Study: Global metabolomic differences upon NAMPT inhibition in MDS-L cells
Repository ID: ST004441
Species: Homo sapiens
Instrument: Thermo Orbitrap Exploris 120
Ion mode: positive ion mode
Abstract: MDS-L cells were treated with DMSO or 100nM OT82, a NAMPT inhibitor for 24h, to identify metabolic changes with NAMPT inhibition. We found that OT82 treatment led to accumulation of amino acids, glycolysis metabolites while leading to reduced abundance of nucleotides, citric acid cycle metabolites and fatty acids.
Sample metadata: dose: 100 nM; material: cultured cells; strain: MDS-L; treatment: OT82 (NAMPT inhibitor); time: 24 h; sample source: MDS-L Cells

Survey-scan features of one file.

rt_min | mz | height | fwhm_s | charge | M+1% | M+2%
1.98 | 522.356 | 2.0e5 | 4 | 1 | 38 | -
1.98 | 295.151 | 2.0e5 | 4 | - | - | -
1.98 | 448.290 | 1.3e5 | 14 | - | - | -
1.98 | 184.001 | 1.2e5 | 12 | - | - | -
1.98 | 307.151 | 1.2e5 | 6 | - | - | -
1.98 | 221.115 | 1.1e5 | 6 | - | - | -
1.98 | 207.124 | 9.9e4 | 3 | - | - | -
1.98 | 415.233 | 8.8e4 | 2 | - | - | -
1.98 | 349.162 | 8.3e4 | 7 | - | - | -
1.98 | 380.164 | 7.5e4 | 1 | - | - | -
1.98 | 447.058 | 7.4e4 | 1 | - | - | -
1.98 | 121.023 | 7.1e4 | 9 | - | - | -
1.98 | 111.117 | 7.1e4 | 2 | - | - | -
1.98 | 195.016 | 6.7e4 | 2 | - | - | -
1.98 | 225.149 | 6.5e4 | 12 | - | - | -
1.98 | 402.263 | 5.9e4 | 6 | - | - | -
1.98 | 285.290 | 5.8e4 | 2 | - | - | -
1.98 | 301.162 | 5.3e4 | 2 | - | - | -
1.98 | 123.081 | 5.3e4 | 4 | - | - | -
1.98 | 318.191 | 5.1e4 | 3 | - | - | -
1.98 | 213.185 | 3.8e4 | 2 | - | - | -
1.98 | 271.154 | 3.5e4 | 2 | - | - | -
1.98 | 384.296 | 3.9e5 | 1 | - | - | -
1.98 | 362.218 | 3.7e5 | 2 | 1 | 13 | -
1.98 | 200.165 | 2.3e5 | 2 | - | - | -
1.98 | 132.035 | 1.2e5 | 12 | - | - | -
1.98 | 455.226 | 8.4e4 | 2 | - | - | -
1.98 | 369.188 | 7.6e4 | 9 | - | - | -
1.98 | 437.029 | 7.3e4 | 2 | - | - | -
1.98 | 133.033 | 6.6e4 | 3 | - | - | -
1.98 | 237.148 | 6.0e4 | 4 | - | - | -
1.98 | 239.128 | 5.9e4 | 7 | - | - | -
1.98 | 119.514 | 5.1e4 | 4 | - | - | -
1.98 | 318.228 | 4.8e4 | 2 | - | - | -
1.98 | 300.181 | 4.7e4 | 4 | - | - | -
1.98 | 421.183 | 4.5e4 | 3 | - | - | -
1.98 | 409.184 | 4.3e4 | 2 | - | - | -
1.98 | 480.309 | 2.2e5 | 4 | 1 | 26 | -
1.98 | 327.180 | 1.9e5 | 2 | - | - | -
1.98 | 385.183 | 1.4e5 | 3 | - | - | -
1.98 | 390.248 | 9.3e4 | 2 | - | - | -
1.98 | 494.324 | 8.5e4 | 4 | - | - | -
1.98 | 379.173 | 7.5e4 | 8 | - | - | -
1.98 | 253.144 | 7.4e4 | 3 | - | - | -
1.98 | 181.014 | 4.1e4 | 6 | - | - | -
1.98 | 221.154 | 4.0e4 | 3 | - | - | -
1.99 | 132.531 | 4.7e5 | 12 | - | - | -
1.99 | 130.522 | 3.1e5 | 12 | - | - | -
1.99 | 387.274 | 2.3e5 | 2 | - | - | -
1.99 | 405.285 | 1.9e5 | 2 | - | - | -
1.99 | 365.193 | 1.3e5 | 10 | - | - | -
1.99 | 383.147 | 1.1e5 | 2 | - | - | -
1.99 | 87.081 | 1.1e5 | 3 | - | - | -
1.99 | 401.761 | 1.0e5 | 9 | - | - | -
1.99 | 181.122 | 9.0e4 | 6 | - | - | -
1.99 | 135.081 | 7.6e4 | 3 | - | - | -
1.99 | 112.024 | 7.5e4 | 1 | - | - | -
1.99 | 305.136 | 6.9e4 | 6 | - | - | -
1.99 | 198.185 | 6.7e4 | 1 | - | - | -
1.99 | 113.096 | 6.2e4 | 4 | - | - | -
1.99 | 813.685 | 5.2e4 | 12 | - | - | -
1.99 | 411.199 | 4.9e4 | 3 | - | - | -
1.99 | 437.215 | 4.5e4 | 7 | - | - | -
1.99 | 413.266 | 3.1e5 | 10 | - | - | -
1.99 | 243.157 | 1.4e5 | 1 | - | - | -
1.99 | 502.293 | 1.1e5 | 14 | - | - | -
1.99 | 422.311 | 1.0e5 | 2 | - | - | -
1.99 | 297.168 | 8.0e4 | 3 | - | - | -
1.99 | 241.144 | 5.5e4 | 8 | - | - | -
1.99 | 409.220 | 4.8e4 | 1 | - | - | -
1.99 | 494.361 | 4.7e4 | 3 | - | - | -
1.99 | 405.188 | 4.2e4 | 4 | - | - | -
1.99 | 702.563 | 4.2e4 | 7 | - | - | -
1.99 | 309.205 | 3.9e4 | 4 | - | - | -
2.00 | 199.130 | 2.1e5 | 2 | - | - | -
2.00 | 315.178 | 1.8e5 | 2 | - | - | -
2.00 | 200.237 | 1.5e5 | 2 | - | - | -
2.00 | 277.141 | 9.8e4 | 8 | - | - | -
2.00 | 363.178 | 6.4e4 | 8 | - | - | -
2.00 | 208.021 | 4.9e4 | 6 | - | - | -
2.00 | 708.545 | 3.5e4 | 4 | - | - | -
2.00 | 244.264 | 3.7e5 | 3 | 1 | 17 | -
2.00 | 186.131 | 2.8e5 | 10 | - | - | -
2.00 | 171.149 | 2.7e5 | 15 | - | - | -
2.00 | 387.235 | 1.4e5 | 2 | - | - | -
2.00 | 344.280 | 7.8e4 | 1 | - | - | -
2.00 | 255.159 | 7.7e4 | 5 | - | - | -
2.00 | 437.178 | 7.0e4 | 4 | - | - | -
2.00 | 304.285 | 6.8e4 | 3 | - | - | -
2.00 | 293.196 | 6.1e4 | 2 | - | - | -
2.01 | 735.575 | 1.7e5 | 12 | - | - | -
2.01 | 239.164 | 7.0e4 | 9 | - | - | -
2.01 | 393.330 | 5.3e4 | 2 | - | - | -
2.01 | 309.167 | 1.0e5 | 11 | - | - | -
2.01 | 191.104 | 7.6e4 | 3 | - | - | -
2.01 | 108.023 | 6.9e4 | 12 | - | - | -
2.01 | 453.189 | 5.6e4 | 2 | - | - | -
2.01 | 379.251 | 5.6e4 | 4 | - | - | -
2.01 | 113.528 | 4.7e4 | 2 | - | - | -
2.01 | 209.117 | 4.3e4 | 2 | - | - | -
2.01 | 107.020 | 3.9e4 | 2 | - | - | -
2.02 | 391.284 | 3.2e5 | 9 | - | - | -
2.02 | 257.057 | 2.0e5 | 1 | - | - | -
2.02 | 151.112 | 1.8e5 | 5 | - | - | -
2.02 | 716.560 | 1.2e5 | 10 | - | - | -
2.02 | 140.068 | 1.1e5 | 18 | - | - | -
2.02 | 701.560 | 1.0e5 | 11 | - | - | -
2.02 | 258.170 | 1.0e5 | 4 | - | - | -
2.02 | 706.596 | 9.9e4 | 11 | - | - | -
2.02 | 320.066 | 7.4e4 | 2 | - | - | -
2.02 | 414.270 | 6.9e4 | 11 | - | - | -
2.02 | 341.196 | 5.6e4 | 3 | - | - | -
2.02 | 397.238 | 4.3e4 | 3 | - | - | -
2.02 | 435.199 | 3.9e4 | 2 | - | - | -
2.02 | 311.184 | 3.8e4 | 2 | - | - | -
2.02 | 399.764 | 4.7e5 | 14 | - | - | -
2.02 | 400.764 | 2.8e5 | 10 | 2 | 67 | -
2.02 | 272.295 | 2.5e5 | 2 | - | - | -
2.02 | 214.253 | 1.6e5 | 2 | - | - | -
2.02 | 707.542 | 1.4e5 | 12 | - | - | -
2.02 | 351.214 | 1.3e5 | 12 | - | - | -
2.02 | 274.084 | 1.1e5 | 1 | - | - | -
2.02 | 321.167 | 1.0e5 | 5 | - | - | -
2.02 | 302.115 | 9.8e4 | 1 | - | - | -
2.02 | 351.178 | 8.9e4 | 10 | - | - | -
2.02 | 227.201 | 7.6e4 | 4 | - | - | -
2.02 | 197.154 | 7.1e4 | 8 | - | - | -
2.02 | 689.560 | 6.5e4 | 11 | - | - | -
2.02 | 286.201 | 6.3e4 | 4 | - | - | -
2.02 | 721.594 | 6.1e4 | 6 | - | - | -
2.02 | 399.199 | 5.1e4 | 4 | - | - | -
2.02 | 267.193 | 4.3e4 | 1 | - | - | -
2.02 | 432.258 | 4.2e4 | 2 | - | - | -
2.02 | 213.076 | 3.8e4 | 3 | - | - | -
2.02 | 438.298 | 1.7e5 | 3 | 1 | 24 | -
2.02 | 276.269 | 1.3e5 | 2 | - | - | -
2.02 | 339.141 | 7.6e4 | 2 | - | - | -
2.02 | 376.233 | 6.9e4 | 4 | - | - | -
2.02 | 311.222 | 4.3e4 | 6 | - | - | -
2.02 | 118.050 | 4.1e4 | 2 | - | - | -
2.02 | 371.316 | 3.8e4 | 3 | - | - | -
2.02 | 729.591 | 3.4e4 | 2 | - | - | -
2.03 | 759.573 | 4.0e5 | 12 | - | - | -
2.03 | 447.293 | 3.3e5 | 2 | - | - | -
2.03 | 442.338 | 3.1e5 | 2 | 1 | 23 | -
2.03 | 381.188 | 3.0e5 | 3 | 1 | 21 | -
2.03 | 446.239 | 1.7e5 | 3 | - | - | -
2.03 | 258.206 | 1.5e5 | 2 | - | - | -
2.03 | 213.110 | 1.3e5 | 2 | - | - | -
2.03 | 169.122 | 1.2e5 | 5 | - | - | -
2.03 | 788.557 | 6.8e4 | 4 | - | - | -
2.03 | 369.225 | 6.7e4 | 8 | - | - | -
2.03 | 359.204 | 5.8e4 | 1 | - | - | -
2.03 | 133.101 | 5.8e4 | 4 | - | - | -
2.03 | 393.298 | 5.7e4 | 6 | - | - | -
2.03 | 243.207 | 4.8e4 | 1 | - | - | -
2.03 | 836.616 | 4.1e4 | 2 | - | - | -
2.03 | 773.589 | 3.9e4 | 5 | - | - | -
2.03 | 102.092 | 3.3e4 | 3 | - | - | -
2.03 | 451.194 | 3.8e5 | 3 | 1 | 21 | -
2.03 | 236.162 | 3.2e5 | 2 | 1 | 10 | -
2.03 | 214.180 | 2.6e5 | 2 | - | - | -
2.03 | 227.164 | 2.6e5 | 2 | 1 | 13 | -
2.03 | 99.081 | 2.2e5 | 3 | - | - | -
2.03 | 209.154 | 1.6e5 | 2 | - | - | -
2.03 | 370.295 | 1.3e5 | 2 | - | - | -
2.03 | 720.591 | 1.2e5 | 13 | - | - | -
2.03 | 293.172 | 9.5e4 | 7 | - | - | -
2.03 | 425.311 | 8.5e4 | 2 | - | - | -
2.03 | 323.243 | 6.9e4 | 2 | - | - | -
2.03 | 393.189 | 6.2e4 | 8 | - | - | -
2.03 | 253.180 | 5.8e4 | 5 | - | - | -
2.03 | 354.932 | 5.0e4 | 3 | - | - | -
2.03 | 432.764 | 4.6e4 | 4 | - | - | -
2.03 | 153.127 | 4.5e4 | 6 | - | - | -
2.03 | 193.120 | 4.0e4 | 2 | - | - | -
2.04 | 345.225 | 2.8e5 | 2 | - | - | -
2.04 | 400.266 | 2.2e5 | 10 | - | - | -
2.04 | 340.269 | 1.3e5 | 2 | - | - | -
2.04 | 339.178 | 1.2e5 | 2 | - | - | -
2.04 | 317.196 | 7.9e4 | 1 | - | - | -
2.04 | 125.096 | 5.7e4 | 5 | - | - | -
2.04 | 333.167 | 5.3e4 | 6 | - | - | -
2.04 | 136.062 | 5.2e4 | 9 | - | - | -
2.04 | 131.035 | 5.2e4 | 4 | - | - | -
2.04 | 469.205 | 4.5e4 | 3 | - | - | -
2.04 | 225.185 | 4.5e4 | 3 | - | - | -
2.04 | 415.194 | 4.2e4 | 1 | - | - | -
2.04 | 796.585 | 3.4e4 | 3 | - | - | -
2.04 | 263.125 | 3.1e5 | 4 | 1 | 16 | -
2.04 | 706.539 | 2.9e5 | 13 | - | - | -
2.04 | 761.589 | 2.0e5 | 12 | - | - | -
2.04 | 704.524 | 1.8e5 | 12 | 1 | 42 | -
2.04 | 768.590 | 1.7e5 | 12 | - | - | -
2.04 | 235.130 | 1.3e5 | 3 | - | - | -
2.04 | 750.544 | 1.2e5 | 12 | - | - | -
2.04 | 277.128 | 1.1e5 | 2 | - | - | -
2.04 | 767.578 | 1.0e5 | 11 | - | - | -
2.04 | 675.544 | 9.3e4 | 11 | 1 | 36 | -
2.04 | 195.138 | 8.4e4 | 9 | - | - | -
